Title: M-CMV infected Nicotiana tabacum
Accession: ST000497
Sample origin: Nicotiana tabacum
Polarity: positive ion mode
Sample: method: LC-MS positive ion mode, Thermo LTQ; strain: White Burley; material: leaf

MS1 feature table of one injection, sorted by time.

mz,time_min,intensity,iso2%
632.5,6.26,2.0e4,-
419.3,6.26,2.0e4,-
929.9,6.26,1.8e4,-
697.5,6.26,1.4e4,-
819.8,6.26,1.4e4,-
924.5,6.26,1.3e4,-
951.4,6.26,1.3e4,-
369.5,6.27,5.6e4,-
647.7,6.27,4.0e4,-
852.3,6.27,3.0e4,-
953.8,6.27,3.0e4,-
370.5,6.27,3.0e4,-
840.5,6.27,2.2e4,-
638.5,6.27,2.2e4,-
192.2,6.27,2.1e4,-
665.6,6.27,2.0e4,-
897.7,6.27,1.7e4,-
730.4,6.27,1.6e4,-
643.5,6.27,1.3e4,-
977.9,6.27,1.3e4,-
881.1,6.27,6.3e4,-
367.5,6.27,6.0e4,-
846.7,6.27,2.8e4,-
664.5,6.27,2.4e4,-
878.9,6.27,2.2e4,-
777.6,6.27,1.6e4,-
814.6,6.27,1.6e4,-
640.3,6.27,1.6e4,-
958.0,6.27,1.6e4,-
826.4,6.27,1.5e4,-
646.6,6.27,1.5e4,-
879.5,6.28,4.4e4,-
683.1,6.28,4.3e4,-
851.9,6.28,2.9e4,-
706.4,6.28,2.5e4,-
698.4,6.28,2.4e4,-
863.4,6.28,2.4e4,-
538.4,6.28,2.2e4,-
141.1,6.28,2.0e4,-
948.7,6.28,1.6e4,-
